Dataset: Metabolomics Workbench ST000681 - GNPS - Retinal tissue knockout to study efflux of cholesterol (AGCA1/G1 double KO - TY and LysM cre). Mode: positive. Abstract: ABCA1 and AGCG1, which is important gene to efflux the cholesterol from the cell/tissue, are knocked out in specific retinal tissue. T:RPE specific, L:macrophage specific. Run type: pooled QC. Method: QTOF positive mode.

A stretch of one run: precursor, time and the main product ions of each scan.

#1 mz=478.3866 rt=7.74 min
strong (>30%): 88.1131 149.0220 150.0246 151.0288
medium (5-30%): 207.0862 281.1703 366.2250 366.2555 366.2736 478.3931

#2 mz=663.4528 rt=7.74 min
strong (>30%): 663.4432
medium (5-30%): 149.0230 150.0253 366.2633 439.2073 478.3953 495.2647 551.3239 607.3939 628.5356

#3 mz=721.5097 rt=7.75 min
strong (>30%): 663.4513 721.5081
medium (5-30%): 59.0625 366.2610 439.2031 495.2666 551.3300 607.3907 663.5842
weak (<5%): 628.5338

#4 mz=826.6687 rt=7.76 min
strong (>30%): 184.0728 816.6964 826.6689
weak (<5%): 185.0762

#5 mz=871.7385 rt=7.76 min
strong (>30%): 813.6866 839.6995
medium (5-30%): 184.0730 827.7020 871.7393

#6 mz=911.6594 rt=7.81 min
strong (>30%): 876.6875 911.6536
medium (5-30%): 184.0733 853.6870

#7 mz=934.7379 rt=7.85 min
strong (>30%): 842.6702 876.6871
medium (5-30%): 184.0728 934.7375

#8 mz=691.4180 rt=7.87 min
strong (>30%): 413.2623 551.5043 591.4924
medium (5-30%): 301.1415 313.2731 586.5382 627.5412

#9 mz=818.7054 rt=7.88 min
strong (>30%): 766.6552 806.6496
medium (5-30%): 184.0715 604.6014 784.5858 784.6637 806.5679
weak (<5%): 760.5878

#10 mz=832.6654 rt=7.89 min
strong (>30%): 806.6497 832.6690
medium (5-30%): 184.0724 766.6503 818.6917
weak (<5%): 604.6071 760.5912 784.5916 784.6660 818.6368

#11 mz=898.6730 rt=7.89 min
strong (>30%): 832.6686 898.6664
medium (5-30%): 806.6478 832.5851 839.5870

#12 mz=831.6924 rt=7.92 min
strong (>30%): 640.6027 764.5962 823.6700 831.6966
medium (5-30%): 184.0727

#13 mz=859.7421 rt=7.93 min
strong (>30%): 801.6871 823.6672 831.6971
medium (5-30%): 184.0725 640.6058 764.5967

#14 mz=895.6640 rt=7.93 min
strong (>30%): 617.5125 801.6848 895.6724
medium (5-30%): 301.1411 823.6726 831.6974 859.7192
weak (<5%): 184.0729 764.5987

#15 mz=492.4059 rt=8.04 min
strong (>30%): 102.1277 339.2887 366.2646 478.3922
medium (5-30%): 149.0225 279.0913 339.3469 366.2047 478.2667 492.4059

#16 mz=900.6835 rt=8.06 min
strong (>30%): 603.5344 642.5803 667.5203 832.6693 900.6815
medium (5-30%): 184.0723 670.6733 688.5920 832.5975 841.5956

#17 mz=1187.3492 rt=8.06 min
strong (>30%): 900.6771
medium (5-30%): 184.0725 603.5331 642.5810 667.5255 832.5982 832.6724 841.6089
weak (<5%): 900.7924

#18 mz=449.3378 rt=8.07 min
strong (>30%): 59.0628 413.2661
medium (5-30%): 149.0229 449.3403
weak (<5%): 301.1437

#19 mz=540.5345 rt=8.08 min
strong (>30%): 413.2684 449.3387 540.5346
medium (5-30%): 149.0228 256.2637 301.1442 311.2972

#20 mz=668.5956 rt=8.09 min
strong (>30%): 628.6003 668.5999
medium (5-30%): 262.2540 264.2708 341.3050 602.5888 603.5918 627.5343 646.6170 662.5757

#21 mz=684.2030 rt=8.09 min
strong (>30%): 628.6017 668.5946 668.6476 679.5986 684.2081
medium (5-30%): 262.2542 341.3054 646.5998 646.6343 650.6370

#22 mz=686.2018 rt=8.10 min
strong (>30%): 429.0871 628.6012 668.5936 679.5894 684.2040 686.1982
medium (5-30%): 359.0303 391.2901 602.5822 668.6607

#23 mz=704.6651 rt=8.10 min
strong (>30%): 359.0235 391.2856 429.0866 628.6035 646.6110 668.5967 679.5933 684.1935 686.2016 704.6670

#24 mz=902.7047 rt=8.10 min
strong (>30%): 780.6732 902.7006
medium (5-30%): 184.0725 264.2684 600.6069 618.6188 798.6833
weak (<5%): 636.6337 815.6951

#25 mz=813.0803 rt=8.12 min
strong (>30%): 184.0723 591.5395 780.5724 780.6730
medium (5-30%): 264.2681 327.2898 339.2880 565.5257 626.5359 626.5904

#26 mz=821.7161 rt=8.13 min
strong (>30%): 813.6775 821.7057
medium (5-30%): 184.0728 591.5389 638.6409 762.6368 780.5620 780.6757
weak (<5%): 565.5206 626.5761

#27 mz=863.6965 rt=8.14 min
strong (>30%): 841.7177
medium (5-30%): 184.0728 778.6113 837.6853 863.7017
weak (<5%): 654.6222

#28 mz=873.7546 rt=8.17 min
strong (>30%): 815.7025 852.6873
medium (5-30%): 184.0732 873.7523

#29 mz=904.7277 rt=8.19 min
strong (>30%): 878.7040 904.7169
medium (5-30%): 184.0732

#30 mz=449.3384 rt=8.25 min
strong (>30%): 59.0628 301.1403 413.2673
medium (5-30%): 366.2657 449.3393

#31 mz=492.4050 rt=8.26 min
strong (>30%): 102.1281 413.2671 449.3360 478.3917
medium (5-30%): 301.1417 366.2668 475.2979 492.4092

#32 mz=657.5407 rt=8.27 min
strong (>30%): 262.2533 616.6038
medium (5-30%): 250.2543 280.2646 301.1409 590.5903 598.5921 634.5136 634.6122

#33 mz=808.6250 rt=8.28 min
strong (>30%): 391.2847 616.6033 657.5945 669.5499 686.6027
medium (5-30%): 149.0231 279.1586 361.2757 448.3557 666.6441

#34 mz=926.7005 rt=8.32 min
strong (>30%): 851.6962 926.7036
medium (5-30%): 668.6338 792.6220 834.6845 867.6213

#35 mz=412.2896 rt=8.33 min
strong (>30%): 337.2128 395.2707 412.2848
medium (5-30%): 59.0503 261.1212 261.1365 261.1457 277.1501 279.0908 337.1067

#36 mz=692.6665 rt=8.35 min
strong (>30%): 579.5353 656.5941
medium (5-30%): 413.2685 414.2726 581.5395 614.5756 616.6016 632.6363 650.6450 692.6650

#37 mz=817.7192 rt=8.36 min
strong (>30%): 632.6356 794.6891 812.6990 817.7157
medium (5-30%): 184.0728 264.2679 614.6151
weak (<5%): 650.6448 812.6104

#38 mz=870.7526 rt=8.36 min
strong (>30%): 184.0724 632.6324 794.6882 812.6945 817.7132
medium (5-30%): 264.2687 614.6249

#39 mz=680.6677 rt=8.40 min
strong (>30%): 619.5282 654.6405 680.6678
medium (5-30%): 59.0626 381.2997 383.3158 463.3732 636.6282 663.4545
weak (<5%): 654.5603

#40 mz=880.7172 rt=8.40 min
strong (>30%): 579.5359 680.6669 880.7170
medium (5-30%): 184.0725 619.5319 654.6391 680.5829 694.5416
weak (<5%): 663.4523

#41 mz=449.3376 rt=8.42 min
strong (>30%): 59.0624 413.2675
medium (5-30%): 301.1413 366.2641 449.3401

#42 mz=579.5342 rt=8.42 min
strong (>30%): 301.1415 413.2660 516.5150 534.5260 579.5345
medium (5-30%): 264.2697 294.2809 449.3378
weak (<5%): 366.2648

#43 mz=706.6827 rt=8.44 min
strong (>30%): 670.6142 706.6843
medium (5-30%): 59.0625 630.6206

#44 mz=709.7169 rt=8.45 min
strong (>30%): 670.6143 706.6810
medium (5-30%): 88.1126 630.6229 706.5820 709.7197

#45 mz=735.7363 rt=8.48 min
strong (>30%): 369.3525 698.6112
medium (5-30%): 88.1120 295.2274 630.6183 663.5734 735.7347
weak (<5%): 663.4534

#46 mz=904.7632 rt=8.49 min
strong (>30%): 739.6338
medium (5-30%): 184.0716 369.3522 575.5039 589.4852 613.4833 698.6044 735.7336 745.5995 869.7242

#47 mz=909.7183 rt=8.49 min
strong (>30%): 739.6359 904.7433 909.7213
medium (5-30%): 184.0727 369.3545 575.5026 613.4844 698.6108 745.5945 869.7285

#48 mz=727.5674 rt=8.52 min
strong (>30%): 671.6170 703.5648 727.5601
medium (5-30%): 335.2184 685.5412 685.6306

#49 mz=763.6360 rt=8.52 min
strong (>30%): 671.6157 703.5577 727.5687 743.5576
medium (5-30%): 685.6230 763.6335
weak (<5%): 359.2175

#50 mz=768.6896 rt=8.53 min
strong (>30%): 671.6180 703.5626 727.5638 743.5624 763.6286
medium (5-30%): 537.3918 685.6355 763.7579 764.1871 768.6806

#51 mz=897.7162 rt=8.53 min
strong (>30%): 671.6151 703.5666 727.5624 763.6282 897.7132
medium (5-30%): 184.0706 743.5601 763.5642 768.5536 768.6780

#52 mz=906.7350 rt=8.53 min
strong (>30%): 906.7319
medium (5-30%): 184.0735 628.6027 671.6115 703.5632 727.5708 743.5574 763.6277 768.5798 897.7090

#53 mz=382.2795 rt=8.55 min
strong (>30%): 149.0235 382.2769
medium (5-30%): 59.0534 102.1295 115.0746 203.1253 231.1578 365.2195 380.2675 380.2875

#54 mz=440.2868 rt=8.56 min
strong (>30%): 367.2714 380.2793 384.3329 396.2575
medium (5-30%): 59.0527 87.0462 279.1565 302.1407 382.2858 384.2903

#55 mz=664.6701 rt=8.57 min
strong (>30%): 606.6203 624.6299
medium (5-30%): 266.2834 284.2943 340.3584 588.6103 646.6434

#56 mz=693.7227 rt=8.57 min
strong (>30%): 606.6182 624.6274
medium (5-30%): 284.2936 340.3588 588.6135 646.6478 664.4645 664.5695 664.6477 664.6832

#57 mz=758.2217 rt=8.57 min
strong (>30%): 184.0725 606.6190 624.6302 758.2204
medium (5-30%): 299.0613 429.0847 503.1082 646.6410 664.4622 664.6638

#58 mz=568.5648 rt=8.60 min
strong (>30%): 149.0228 391.2859 425.3130 442.3372 568.5671
medium (5-30%): 167.0318 175.1304 279.1598
weak (<5%): 284.2968 311.2961

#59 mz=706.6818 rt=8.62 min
strong (>30%): 644.6339 662.5381 670.6145
medium (5-30%): 385.3496 630.6166 632.6401 650.6419 652.6522 662.6415 706.6828

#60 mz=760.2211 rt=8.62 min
strong (>30%): 644.6367 662.5427 670.6146 706.6018
medium (5-30%): 184.0709 385.3466 632.6390 650.6426 652.6553 706.6909

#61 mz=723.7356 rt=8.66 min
strong (>30%): 88.1126 370.3563 579.5341 694.6814 697.6109 723.7337
medium (5-30%): 369.3515 658.6081 661.5346 668.6546

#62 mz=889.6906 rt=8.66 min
strong (>30%): 723.7334 843.7234 889.6927
medium (5-30%): 184.0716 369.3536 370.3546 579.5375 668.6564 694.6813 723.6082

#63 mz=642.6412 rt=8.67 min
strong (>30%): 264.2681 618.6186
medium (5-30%): 250.2527 282.2787 600.6088 636.6237
weak (<5%): 252.2688

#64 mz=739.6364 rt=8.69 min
strong (>30%): 701.5500 737.6185 739.6364
medium (5-30%): 59.0627
weak (<5%): 369.3493 618.6212 698.6066 726.5553 726.6509 737.7550

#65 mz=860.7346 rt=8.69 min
strong (>30%): 737.6149 739.6344
medium (5-30%): 701.5476 825.6945 860.7354

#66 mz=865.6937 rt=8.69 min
strong (>30%): 737.6086 739.6353 825.6977 865.6922
medium (5-30%): 701.5490 860.7320
weak (<5%): 547.4695 860.6469

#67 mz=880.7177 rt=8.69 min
strong (>30%): 865.6895 880.7173
medium (5-30%): 184.0723 737.6140 739.6324 825.6885 860.7327
weak (<5%): 589.4810 701.5505

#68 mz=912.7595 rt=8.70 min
strong (>30%): 865.6943 880.7177
medium (5-30%): 184.0730 737.6195 739.6318 825.6957 877.7223

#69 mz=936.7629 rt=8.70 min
strong (>30%): 880.7150 912.7360 917.7218
medium (5-30%): 658.6069 865.6890 877.7259 901.7142

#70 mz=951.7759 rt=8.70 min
strong (>30%): 912.7324 917.7173 936.7386
medium (5-30%): 599.5013 658.6076 865.6913 877.7358 880.7186 901.7300

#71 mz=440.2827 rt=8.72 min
strong (>30%): 301.1393
medium (5-30%): 87.0452 149.0227 440.2834
weak (<5%): 115.0749 313.1449

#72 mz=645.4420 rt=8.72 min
strong (>30%): 301.1418
medium (5-30%): 579.2953 579.5345 645.4427

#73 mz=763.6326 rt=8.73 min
strong (>30%): 703.5642
medium (5-30%): 335.2206 369.3522
weak (<5%): 696.5948

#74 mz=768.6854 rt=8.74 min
strong (>30%): 703.5631
medium (5-30%): 369.3517 763.5938 768.6822

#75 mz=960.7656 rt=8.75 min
strong (>30%): 947.8038
medium (5-30%): 599.5048 623.5008 703.5646 763.5966 768.5742 768.6794 925.7271

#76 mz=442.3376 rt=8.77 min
strong (>30%): 369.3501 380.2748 425.3137
medium (5-30%): 59.0497 149.0219 175.1281 279.1134 279.1673 371.2097 442.3430

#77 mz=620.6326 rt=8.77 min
strong (>30%): 620.6317
medium (5-30%): 266.2821 354.3772 369.3518 371.2105 380.2789 425.3085 442.3370 602.6272
weak (<5%): 284.2915

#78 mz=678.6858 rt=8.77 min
strong (>30%): 266.2834 620.6323
medium (5-30%): 284.2929 354.3725 369.3540 380.2778 425.3147 442.3399 602.6251 678.6865

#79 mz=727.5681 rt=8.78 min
strong (>30%): 682.5958 687.5568
medium (5-30%): 383.3149 409.3324 549.4880 577.5231 727.5656

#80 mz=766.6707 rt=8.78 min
strong (>30%): 682.5993 687.5540 727.5674
medium (5-30%): 383.3138 409.3311 577.5206 766.6771

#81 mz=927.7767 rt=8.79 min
strong (>30%): 891.7095 906.7720 927.7716
medium (5-30%): 577.5206 589.4786 615.5040 687.5571 871.7437

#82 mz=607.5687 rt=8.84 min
strong (>30%): 301.1404 383.3297 607.5693
weak (<5%): 383.2709

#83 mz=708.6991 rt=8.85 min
strong (>30%): 708.6950
medium (5-30%): 59.0626 264.2687 282.2795 411.3461 435.3462 575.5026 614.6238 632.6366
weak (<5%): 252.2686

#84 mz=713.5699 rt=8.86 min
strong (>30%): 708.6992 713.5692
medium (5-30%): 409.3336 411.3448 435.3488 575.5043 632.6341

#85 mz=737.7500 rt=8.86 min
strong (>30%): 88.1124 708.7008 713.5726 737.7510
medium (5-30%): 632.6331 650.6403 708.6015
weak (<5%): 264.2665 411.3490 575.5043

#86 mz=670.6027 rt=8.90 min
strong (>30%): 369.3496 370.3558 608.6328 633.5842 656.6470
medium (5-30%): 397.3280 590.6248 635.5975 666.6792 668.6271

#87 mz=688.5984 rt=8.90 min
strong (>30%): 633.5854 656.6467 670.5671 688.5919
medium (5-30%): 369.3477 370.3564 397.3345 608.6362 635.5948 668.6319

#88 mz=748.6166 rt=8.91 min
strong (>30%): 369.3448 656.6447 670.5675 688.5997 748.6169
medium (5-30%): 370.3574 608.6348 633.5762 635.5960 668.6091

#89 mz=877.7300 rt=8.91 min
strong (>30%): 877.7296
medium (5-30%): 656.6498 670.5745 688.5974 748.6129 751.5717 751.7569
weak (<5%): 369.3451 450.3606 633.5798

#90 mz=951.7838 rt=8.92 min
strong (>30%): 877.7250 929.7879 951.7822
medium (5-30%): 672.6257 673.6309 748.6173 751.5598
weak (<5%): 59.0619 751.7659

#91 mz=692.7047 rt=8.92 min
strong (>30%): 59.0616 692.7109
medium (5-30%): 301.1437 302.1428 413.2583 413.2816 414.2660 414.2822 657.5839
weak (<5%): 674.6573

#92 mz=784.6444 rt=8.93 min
strong (>30%): 709.5568 734.6309
medium (5-30%): 184.0714 435.3495 437.3597 439.3759 489.3948 517.4250 545.4594 601.5209

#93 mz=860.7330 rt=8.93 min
strong (>30%): 709.5545 734.6286 784.6005 860.7360
medium (5-30%): 437.3618 517.4248 547.4752 563.4634 601.5226 825.7003

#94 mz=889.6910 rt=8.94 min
strong (>30%): 854.7338 879.7404
medium (5-30%): 576.5012 597.4855 598.4924 734.6241 784.6044 860.7339
weak (<5%): 574.4927 600.5027

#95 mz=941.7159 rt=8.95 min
strong (>30%): 919.7385 941.7249
medium (5-30%): 854.7302 879.7427 914.7653
weak (<5%): 889.6990 889.7680

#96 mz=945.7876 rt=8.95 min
strong (>30%): 919.7385 941.7245 945.7775
medium (5-30%): 854.7318 879.7410 914.7792

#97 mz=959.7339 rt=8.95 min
strong (>30%): 919.7357 941.7230 945.7736 959.7319
medium (5-30%): 879.7421
weak (<5%): 854.7341 914.7761

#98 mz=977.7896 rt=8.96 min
strong (>30%): 941.7189 945.7724 959.7281 959.8429 977.7911
medium (5-30%): 919.7390
weak (<5%): 59.0616 854.7331 879.7531

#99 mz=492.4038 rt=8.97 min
strong (>30%): 102.1275 369.3531 478.3919
medium (5-30%): 492.4041
weak (<5%): 60.0825 257.2342

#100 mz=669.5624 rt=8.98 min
strong (>30%): 278.2840 646.6511
medium (5-30%): 264.2681 266.2834 296.2931 369.3513 628.6367 664.6581 669.5606

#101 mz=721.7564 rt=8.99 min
strong (>30%): 686.6417
medium (5-30%): 685.5467
weak (<5%): 721.7594

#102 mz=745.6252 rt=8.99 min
strong (>30%): 686.6420 739.5823
medium (5-30%): 685.5565 686.5555 721.4998 721.6107 739.7628 745.6176

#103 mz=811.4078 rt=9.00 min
strong (>30%): 686.6419 739.5829 745.6172 775.6571 811.4026
medium (5-30%): 184.0731 709.3856 721.5784 721.6290 739.7589

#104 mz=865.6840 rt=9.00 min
strong (>30%): 811.4052 811.6263 865.6944
medium (5-30%): 184.0732 686.6454 709.3811 721.6237 739.5909 745.6097 775.6533

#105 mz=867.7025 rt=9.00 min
strong (>30%): 865.6923 867.7048
medium (5-30%): 686.6422 739.5881 811.4035 811.6254 811.7002 830.7258
weak (<5%): 709.3774

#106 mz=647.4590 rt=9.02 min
strong (>30%): 647.4584
medium (5-30%): 278.2845 370.3556 634.6489
weak (<5%): 264.2681 347.1772 369.3496 441.2906 596.5966 616.6361

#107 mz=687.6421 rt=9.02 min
strong (>30%): 439.3797 467.4116 684.6169 687.6445
medium (5-30%): 411.3498 495.4376
weak (<5%): 183.1734

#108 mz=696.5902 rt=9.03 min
strong (>30%): 467.4072 687.6449
medium (5-30%): 369.3494 439.3746 581.5379 684.6107 687.5532
weak (<5%): 495.4415

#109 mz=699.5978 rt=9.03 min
strong (>30%): 687.6434 696.5998 699.5894
medium (5-30%): 369.3528 439.3816 467.4078 581.5418 684.6146 687.5611 696.6755

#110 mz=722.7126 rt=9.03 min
strong (>30%): 59.0626 687.6434 696.6281 699.4908 699.5931 722.7138
medium (5-30%): 369.3509 467.4119 684.6136 687.5681

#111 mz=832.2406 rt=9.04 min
strong (>30%): 765.5988
medium (5-30%): 580.5383 687.6431 696.6041 699.5009 699.5934 722.5041 722.6292 722.7122 832.2442

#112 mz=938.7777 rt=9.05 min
strong (>30%): 893.7229
medium (5-30%): 601.5192 853.7286 903.7444 938.7784
weak (<5%): 575.5024

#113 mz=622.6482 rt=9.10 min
strong (>30%): 622.6467
medium (5-30%): 268.2991 285.2290 303.1445 303.2325 354.3705 604.6425
weak (<5%): 145.0995 201.1229 303.3186

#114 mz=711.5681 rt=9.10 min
strong (>30%): 711.5752
medium (5-30%): 411.3484 412.3508 437.3631 439.3788 465.3951 493.4258 494.4277 521.4581 522.4601

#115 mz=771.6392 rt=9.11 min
strong (>30%): 735.5717
medium (5-30%): 367.2238 369.3527 711.5602 771.6407

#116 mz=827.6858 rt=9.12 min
strong (>30%): 735.5671 791.6158
medium (5-30%): 711.5712 771.6432 827.6844

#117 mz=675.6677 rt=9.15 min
strong (>30%): 360.3514 640.6283
medium (5-30%): 642.2852 658.6415 671.5791 675.6666
weak (<5%): 369.3526

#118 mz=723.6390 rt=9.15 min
strong (>30%): 640.6271 715.5858 723.6403
medium (5-30%): 59.0622 580.5374 695.5839
weak (<5%): 360.3515
